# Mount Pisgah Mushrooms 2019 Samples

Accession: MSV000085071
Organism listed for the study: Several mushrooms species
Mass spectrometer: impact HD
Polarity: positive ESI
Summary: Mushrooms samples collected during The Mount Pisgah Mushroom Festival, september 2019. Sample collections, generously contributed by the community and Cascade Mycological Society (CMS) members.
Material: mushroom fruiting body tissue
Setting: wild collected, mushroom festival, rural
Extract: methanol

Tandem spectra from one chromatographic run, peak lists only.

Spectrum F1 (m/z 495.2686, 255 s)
140.0465=1
277.1989=1
317.1258=1
322.2638=1
329.1611=2
386.2006=1
387.2063=33
388.2113=9
389.2121=2
425.1844=1
437.2257=2
492.3203=1
493.3570=1
495.2683=100

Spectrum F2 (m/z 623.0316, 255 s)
289.9307=5
331.9443=8
351.9500=7
393.9629=15
413.9694=10
415.9650=12
455.9819=16
457.9767=7
475.9889=18
477.9849=28
540.0034=82
541.0060=8
558.0161=28
623.0314=100

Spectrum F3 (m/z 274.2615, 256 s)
70.0320=3
81.0400=3
88.0463=12
106.0594=6
110.0447=3
157.0587=3
165.0268=3
193.0284=3
212.2193=7
230.2297=5
254.2329=5
256.2493=13
259.1202=3
274.2613=100

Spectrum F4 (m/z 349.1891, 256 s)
95.0561=9
131.0625=5
157.0787=6
159.0923=6
169.0790=5
225.0631=6
234.1347=5
313.1639=15
330.2285=6
331.1772=29
332.2141=6
333.1895=6
347.1412=7
349.1879=100

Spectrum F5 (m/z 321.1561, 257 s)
105.0431=9
109.0361=11
123.0548=93
124.0561=8
133.0784=11
135.0575=8
145.0795=11
149.0715=10
179.1219=25
247.1517=8
265.1654=100
279.1852=8
303.2187=13
321.1562=27

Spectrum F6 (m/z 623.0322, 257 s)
289.9312=5
331.9424=9
351.9500=8
393.9642=16
413.9718=9
415.9658=11
455.9828=15
457.9794=6
475.9887=18
477.9848=32
540.0045=85
541.0057=9
558.0165=26
623.0310=100

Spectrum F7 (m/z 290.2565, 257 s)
88.0460=22
91.0262=8
102.0274=12
107.0217=13
109.0363=10
116.0453=22
117.0465=11
122.0547=8
151.0875=11
210.2021=10
242.2334=100
243.2318=10
288.2420=11
290.2556=42

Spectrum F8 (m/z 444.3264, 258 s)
182.1330=13
194.1710=12
196.1866=26
198.0943=19
200.1465=100
201.1501=11
210.1318=15
212.1477=20
216.1051=60
240.1805=43
256.1399=15
258.1916=79
259.1954=14
288.1676=22

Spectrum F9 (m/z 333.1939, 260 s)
79.0239=4
81.0375=4
95.0600=4
107.0549=4
108.0626=6
125.0693=5
129.0777=4
155.0130=5
167.0007=4
191.1207=3
221.0631=3
264.0822=4
333.1930=100

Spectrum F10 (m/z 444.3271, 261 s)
95.0577=7
141.0673=7
152.0844=7
170.0966=22
192.1197=6
198.0941=29
210.1311=23
212.1464=27
216.1063=100
217.1089=13
238.1290=8
256.1396=35
288.1676=38
289.1702=6

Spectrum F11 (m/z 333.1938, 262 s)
94.0444=4
95.0560=4
107.0583=5
194.1379=4
245.1362=3
251.0807=3
253.0911=3
269.0917=3
279.2170=4
286.2357=7
314.2358=10
319.1813=3
331.1468=4
333.1942=100

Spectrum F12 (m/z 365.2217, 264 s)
134.9773=4
140.0445=4
152.0479=5
170.0611=6
196.1110=7
236.1486=5
264.1481=5
319.1811=4
320.2108=21
321.2190=5
348.2085=7
348.2448=5
363.2009=6
365.2224=100

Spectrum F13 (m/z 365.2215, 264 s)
105.0458=7
140.0465=10
152.0457=19
192.0845=9
196.1132=19
236.1270=7
282.1569=7
302.2006=12
320.2104=22
337.1990=7
340.2134=8
348.2377=9
363.2067=14
365.2222=100

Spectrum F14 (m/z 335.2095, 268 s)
79.0255=7
91.0252=9
107.0579=8
109.0779=7
123.0911=10
145.0783=7
241.1008=7
243.0715=9
259.1067=13
263.1538=6
277.1275=7
317.1999=12
333.1891=26
335.2092=100

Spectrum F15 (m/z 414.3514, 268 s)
133.0771=11
142.0994=100
143.1023=13
198.1664=36
214.2018=6
241.0929=7
259.1109=7
262.1633=7
353.1891=13
364.3135=13
371.2022=7
382.3199=28
383.3275=16
414.3516=44

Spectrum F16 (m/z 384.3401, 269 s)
142.1361=2
156.1530=11
157.1565=1
212.2200=100
213.2230=12
242.1963=3
366.3275=1
384.3395=4

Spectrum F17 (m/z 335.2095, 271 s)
93.0411=8
123.0544=14
161.0734=5
169.0799=7
179.1229=14
180.1284=6
189.0229=6
195.1224=6
205.1125=6
279.1803=6
317.1913=7
333.1583=10
333.1931=18
335.2089=100

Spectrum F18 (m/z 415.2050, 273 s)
91.0250=4
105.0415=1
107.0586=12
111.0165=1
117.0434=1
119.0599=100
120.0636=9
127.0077=1
129.0290=1
133.0407=3
135.0565=16
136.0587=2
259.1079=1

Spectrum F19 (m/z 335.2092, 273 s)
81.0404=21
91.0253=21
99.0169=22
105.0421=38
147.0569=22
161.1084=43
223.0820=28
258.1707=25
259.1013=40
277.1673=20
319.2128=28
333.1944=45
335.2061=100

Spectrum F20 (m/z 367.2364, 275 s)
124.9991=3
131.0659=3
191.0892=3
207.1210=4
248.1614=3
265.1291=3
277.1717=3
291.1833=5
320.2152=4
337.1944=5
349.2245=10
350.2278=3
365.2204=59
367.2363=100

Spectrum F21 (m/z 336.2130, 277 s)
79.0237=12
109.0770=8
120.0565=13
121.0764=8
137.0340=9
147.0931=13
176.1233=100
177.1258=23
191.0888=17
232.1950=24
291.2224=9
294.2320=16
319.2184=9
336.2118=39

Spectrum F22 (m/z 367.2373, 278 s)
107.0633=5
175.0929=4
181.0987=4
210.1086=7
211.1143=4
219.1349=4
291.1824=4
335.1838=4
337.1965=5
349.2323=7
365.1591=5
365.2207=84
367.2373=100

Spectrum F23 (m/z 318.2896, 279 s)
60.0115=11
79.0243=8
82.0350=9
95.0569=21
240.2520=9
252.2537=23
254.2687=22
264.2544=23
270.2657=42
271.2684=6
282.2663=100
283.2701=18
300.2791=45
318.2895=18

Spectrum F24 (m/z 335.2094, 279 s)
81.0390=1
109.0759=1
111.0518=1
117.0428=1
131.0614=2
135.0556=2
137.0361=4
147.0569=2
161.0282=1
163.0904=1
301.2042=1
319.2159=3
333.1917=7
335.2087=100

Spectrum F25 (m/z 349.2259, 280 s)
239.0778=5
331.2141=22
332.2178=4
333.1905=5
349.2242=100

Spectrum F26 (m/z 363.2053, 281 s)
108.9980=2
139.0516=2
209.0930=2
313.1653=22
314.1679=3
315.1786=2
331.1780=34
332.1792=6
333.1725=3
337.1987=2
345.1900=2
361.2254=3
363.2060=100

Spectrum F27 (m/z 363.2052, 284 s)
190.8374=1
313.1653=9
315.1491=2
319.1893=1
331.1777=14
332.1801=2
361.2254=2
363.2055=100

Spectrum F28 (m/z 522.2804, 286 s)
81.0399=5
88.0101=11
95.0571=7
98.9565=10
106.0232=6
121.0759=6
154.9888=13
173.0007=18
245.2116=5
263.2209=11
337.2636=100
338.2676=20
350.2605=14
519.2417=4

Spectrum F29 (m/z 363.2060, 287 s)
109.0760=6
122.0439=5
147.0910=5
291.1399=5
305.1958=5
337.1965=5
345.1945=6
361.1917=12
361.2226=11
363.2054=100

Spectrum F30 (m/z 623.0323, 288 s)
289.9298=5
331.9435=8
351.9500=5
393.9644=19
395.9607=5
413.9683=9
415.9624=8
455.9840=13
475.9889=16
477.9845=31
540.0037=86
541.0081=8
558.0160=24
623.0322=100
